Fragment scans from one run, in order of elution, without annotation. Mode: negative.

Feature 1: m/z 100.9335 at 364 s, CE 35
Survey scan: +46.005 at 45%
61.9774 : 0.96, 62.0462 : 0.99, 68.8798 : 0.96, 70.0426 : 1.00

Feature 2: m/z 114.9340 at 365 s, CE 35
54.3887 : 0.09, 61.4448 : 0.08, 83.5222 : 0.09, 97.9309 : 1.00, 114.9336 : 0.97

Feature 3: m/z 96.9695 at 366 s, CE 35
78.9587 : 1.00, 79.9570 : 0.52

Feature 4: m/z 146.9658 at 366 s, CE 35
61.9880 : 1.00, 89.0237 : 0.06, 100.9331 : 0.06, 102.9314 : 0.20, 102.9373 : 0.07, 102.9482 : 0.11

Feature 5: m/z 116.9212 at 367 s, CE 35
99.9254 : 1.00, 100.9256 : 0.04

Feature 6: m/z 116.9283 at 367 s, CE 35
99.9254 : 0.98, 100.9256 : 0.04, 116.9281 : 1.00

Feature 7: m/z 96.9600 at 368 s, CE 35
78.9586 : 0.81, 79.9570 : 0.37, 96.9597 : 1.00

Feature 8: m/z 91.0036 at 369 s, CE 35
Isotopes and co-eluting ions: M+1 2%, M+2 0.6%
60.2437 : 0.96, 73.5110 : 1.00

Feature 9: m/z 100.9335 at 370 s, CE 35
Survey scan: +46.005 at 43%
51.2663 : 0.84, 52.6126 : 1.00, 69.1561 : 0.77, 70.2748 : 0.85, 86.3933 : 0.90

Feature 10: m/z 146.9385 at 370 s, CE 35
54.9068 : 0.06, 61.9880 : 1.00, 81.9749 : 0.05, 85.0606 : 0.05, 102.9315 : 0.29, 102.9374 : 0.06, 102.9482 : 0.09

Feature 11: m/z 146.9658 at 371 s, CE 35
61.9880 : 1.00, 65.0826 : 0.05, 78.0394 : 0.05, 89.0239 : 0.09, 90.9336 : 0.05, 97.9050 : 0.05, 102.9316 : 0.24, 102.9374 : 0.06, 102.9480 : 0.09

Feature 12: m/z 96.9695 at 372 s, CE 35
78.9586 : 1.00, 79.9569 : 0.44

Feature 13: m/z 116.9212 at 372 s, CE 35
99.9254 : 1.00

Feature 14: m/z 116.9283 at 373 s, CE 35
99.9254 : 1.00, 100.9255 : 0.03, 116.9280 : 0.99

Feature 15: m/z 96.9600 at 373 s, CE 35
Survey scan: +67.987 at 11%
78.9586 : 0.82, 79.9569 : 0.39, 96.9597 : 1.00

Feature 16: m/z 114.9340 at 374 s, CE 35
51.6248 : 0.07, 55.2791 : 0.06, 61.1486 : 0.08, 74.4930 : 0.07, 74.5206 : 0.07, 76.5411 : 0.07, 92.7111 : 0.09, 97.9309 : 1.00, 99.6541 : 0.07, 107.8614 : 0.06, 114.9335 : 0.91

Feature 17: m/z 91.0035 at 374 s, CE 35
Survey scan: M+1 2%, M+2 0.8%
61.1950 : 1.00, 68.1730 : 0.76, 74.7016 : 0.74, 78.8349 : 0.81

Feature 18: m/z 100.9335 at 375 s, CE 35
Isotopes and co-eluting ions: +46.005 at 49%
50.6490 : 0.81, 52.5258 : 0.91, 54.0989 : 0.75, 70.3460 : 0.79, 75.6437 : 0.84, 93.6850 : 0.88, 97.9800 : 1.00, 99.2574 : 0.75

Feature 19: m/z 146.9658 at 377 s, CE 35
61.9880 : 1.00, 89.0240 : 0.09, 102.9314 : 0.22, 102.9372 : 0.07, 102.9482 : 0.17, 109.0840 : 0.07

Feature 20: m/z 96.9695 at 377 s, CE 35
78.9586 : 1.00, 79.9569 : 0.39

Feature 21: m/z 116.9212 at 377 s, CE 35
73.0291 : 0.04, 99.9254 : 1.00

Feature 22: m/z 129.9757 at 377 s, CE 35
61.9880 : 1.00, 88.0399 : 0.36, 88.9684 : 0.11, 111.0646 : 0.11

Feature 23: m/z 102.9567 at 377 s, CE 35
52.7062 : 1.00, 58.4734 : 0.87, 69.3883 : 0.91, 70.4780 : 0.88, 83.0049 : 0.97

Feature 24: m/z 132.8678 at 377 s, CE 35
78.9587 : 0.06, 96.9691 : 0.14, 99.9252 : 0.17, 100.9331 : 0.45, 102.9313 : 0.15, 115.0033 : 0.06, 115.9202 : 1.00, 132.8673 : 0.45

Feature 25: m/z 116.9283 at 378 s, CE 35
99.9254 : 0.77, 116.9281 : 1.00

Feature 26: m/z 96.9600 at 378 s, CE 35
78.9586 : 0.75, 79.9569 : 0.34, 96.9597 : 1.00

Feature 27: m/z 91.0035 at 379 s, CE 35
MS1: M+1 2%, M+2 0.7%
52.4176 : 1.00, 57.3107 : 0.98, 82.3801 : 1.00

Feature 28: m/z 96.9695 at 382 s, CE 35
78.9586 : 1.00, 79.9569 : 0.47

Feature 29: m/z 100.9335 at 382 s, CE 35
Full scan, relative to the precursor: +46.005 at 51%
66.5742 : 0.89, 66.6330 : 1.00, 89.1629 : 0.99, 89.4052 : 0.94

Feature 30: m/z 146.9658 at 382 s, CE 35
61.9880 : 1.00, 82.9096 : 0.07, 87.0897 : 0.08, 89.0238 : 0.08, 96.9234 : 0.07, 100.9258 : 0.11, 102.9315 : 0.30, 102.9373 : 0.10, 102.9483 : 0.13, 107.9546 : 0.07, 134.0991 : 0.08

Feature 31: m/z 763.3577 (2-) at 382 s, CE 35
84.8165 : 0.02, 127.0506 : 0.05, 128.0348 : 0.38, 131.0821 : 0.09, 173.1038 : 0.06, 173.4682 : 0.02, 189.0778 : 0.04, 198.1241 : 0.08, 225.1354 : 0.03, 242.1140 : 0.10, 243.1459 : 0.03, 284.1360 : 0.11, 290.1142 : 0.03, 380.2047 : 0.04, 528.2294 : 0.04, 564.2407 : 0.02, 754.3479 : 0.04, 763.3545 : 1.00

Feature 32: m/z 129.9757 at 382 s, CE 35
50.8203 : 0.09, 54.4178 : 0.09, 57.5022 : 0.11, 61.9880 : 1.00, 65.6509 : 0.09, 67.6314 : 0.09, 68.2959 : 0.10, 75.3521 : 0.12, 88.0399 : 0.27, 108.4767 : 0.09, 117.5981 : 0.11

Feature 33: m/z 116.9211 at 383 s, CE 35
99.9254 : 1.00

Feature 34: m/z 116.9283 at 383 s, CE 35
99.9254 : 0.82, 100.9255 : 0.03, 116.9281 : 1.00

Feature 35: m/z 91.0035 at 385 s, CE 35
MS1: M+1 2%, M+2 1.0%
51.6432 : 0.96, 60.4211 : 0.95, 62.6423 : 1.00, 67.6022 : 0.90, 85.4631 : 0.91

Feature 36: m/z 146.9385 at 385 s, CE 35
61.9880 : 1.00, 75.9209 : 0.07, 92.1227 : 0.07, 100.9254 : 0.08, 101.0632 : 0.08, 101.0852 : 0.07, 102.9314 : 0.32, 102.9483 : 0.07, 144.1156 : 0.06

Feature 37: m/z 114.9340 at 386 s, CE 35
97.9308 : 0.73, 105.9703 : 0.07, 114.9336 : 1.00

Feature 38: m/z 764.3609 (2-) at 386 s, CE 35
128.0348 : 0.59, 148.7648 : 0.09, 148.7740 : 0.12, 148.7819 : 0.16, 148.7901 : 0.25, 148.7987 : 0.17, 148.8065 : 0.12, 173.1038 : 0.11, 173.4708 : 0.17, 189.0776 : 0.10, 198.1243 : 0.12, 284.1357 : 0.15, 366.4546 : 0.09, 607.4587 : 0.10, 716.1543 : 0.09, 764.3605 : 1.00, 1206.6155 : 0.09, 1332.4781 : 0.10

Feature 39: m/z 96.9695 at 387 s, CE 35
78.9586 : 1.00, 79.9569 : 0.48

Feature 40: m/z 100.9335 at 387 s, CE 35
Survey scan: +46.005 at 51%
57.3627 : 1.00, 57.4599 : 1.00, 60.2499 : 0.79, 61.4208 : 0.92, 79.9422 : 0.95

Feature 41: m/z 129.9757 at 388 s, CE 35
61.9879 : 1.00, 88.0398 : 0.26, 88.8727 : 0.12, 100.9718 : 0.12

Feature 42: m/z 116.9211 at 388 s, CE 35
73.0291 : 0.03, 99.9254 : 1.00

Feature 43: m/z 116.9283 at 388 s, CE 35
99.9254 : 0.83, 100.9256 : 0.03, 116.9280 : 1.00

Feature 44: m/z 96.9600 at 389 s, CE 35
78.9586 : 0.73, 79.9569 : 0.31, 96.9597 : 1.00

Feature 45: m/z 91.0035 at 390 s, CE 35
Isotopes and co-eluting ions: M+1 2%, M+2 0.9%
54.0348 : 0.98, 68.9348 : 0.96, 69.0387 : 0.94, 75.1001 : 1.00

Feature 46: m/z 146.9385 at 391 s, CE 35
56.0849 : 0.07, 61.9879 : 1.00, 67.8869 : 0.08, 102.9313 : 0.23

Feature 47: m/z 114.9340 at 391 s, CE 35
53.9987 : 0.08, 79.9321 : 0.08, 97.9309 : 0.83, 114.9336 : 1.00

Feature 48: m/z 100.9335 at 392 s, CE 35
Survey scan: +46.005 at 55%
56.2859 : 1.00

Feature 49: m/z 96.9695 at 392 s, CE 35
78.9586 : 1.00, 79.9569 : 0.42

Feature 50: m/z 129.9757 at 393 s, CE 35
61.9880 : 1.00, 88.0399 : 0.25, 112.8632 : 0.08, 124.0971 : 0.09

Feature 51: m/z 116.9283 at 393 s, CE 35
99.9254 : 0.86, 100.9254 : 0.03, 116.9280 : 1.00

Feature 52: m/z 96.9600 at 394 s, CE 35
78.9586 : 0.77, 79.9569 : 0.31, 96.9597 : 1.00

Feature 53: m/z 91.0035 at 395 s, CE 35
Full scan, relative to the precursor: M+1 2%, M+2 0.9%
50.7708 : 0.78, 54.0407 : 0.86, 55.4021 : 1.00, 64.3171 : 0.77, 72.7080 : 0.89, 73.3415 : 0.97, 80.8434 : 0.95, 85.6999 : 0.91, 87.1716 : 0.98

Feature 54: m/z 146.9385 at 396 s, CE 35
61.9880 : 1.00, 99.9008 : 0.06, 102.9316 : 0.30, 115.1467 : 0.06, 116.1428 : 0.06

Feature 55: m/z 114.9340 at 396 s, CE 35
73.9836 : 0.07, 97.9309 : 0.73, 111.9240 : 0.08, 114.9336 : 1.00

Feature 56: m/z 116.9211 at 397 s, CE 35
99.9254 : 1.00, 100.9255 : 0.04

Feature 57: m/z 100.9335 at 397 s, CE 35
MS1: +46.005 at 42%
52.7769 : 0.80, 54.3836 : 0.79, 74.0045 : 0.84, 75.7390 : 0.77, 77.0637 : 0.78, 83.6965 : 0.86, 84.9614 : 0.73, 94.6240 : 0.93, 99.2617 : 1.00

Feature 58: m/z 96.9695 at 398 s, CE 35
78.9586 : 1.00, 79.9570 : 0.44

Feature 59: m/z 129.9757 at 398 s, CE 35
54.1629 : 0.07, 58.4410 : 0.09, 60.2731 : 0.08, 60.4578 : 0.08, 61.7354 : 0.07, 61.9880 : 1.00, 62.2627 : 0.07, 66.6688 : 0.07, 73.7177 : 0.09, 88.0399 : 0.17, 96.7527 : 0.10, 113.1791 : 0.09, 125.2867 : 0.09

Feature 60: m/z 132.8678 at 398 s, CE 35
57.9138 : 0.03, 60.0657 : 0.04, 72.9647 : 0.04, 78.9585 : 0.05, 91.1294 : 0.04, 96.9691 : 0.06, 97.0438 : 0.03, 99.9254 : 0.14, 100.9332 : 0.55, 102.9316 : 0.17, 102.9373 : 0.05, 115.0032 : 0.04, 115.9202 : 1.00, 132.8672 : 0.47

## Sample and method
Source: Homo sapiens
Acquired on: Thermo Fusion Tribrid Orbitrap
Study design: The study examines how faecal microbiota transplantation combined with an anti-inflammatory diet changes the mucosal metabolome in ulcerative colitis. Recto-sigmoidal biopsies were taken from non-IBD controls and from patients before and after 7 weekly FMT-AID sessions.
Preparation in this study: Biopsies (~5 mg) homogenised in 80% methanol, centrifuged, dried, reconstituted in 15% acetonitrile; reversed-phase UPLC CSH C18 on Orbitrap Fusion Tribrid, untargeted LC-MS.
Material: colon biopsy
Treatment: none (non-IBD control)
Clinical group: non-IBD control
Run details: factor: Control
Dataset: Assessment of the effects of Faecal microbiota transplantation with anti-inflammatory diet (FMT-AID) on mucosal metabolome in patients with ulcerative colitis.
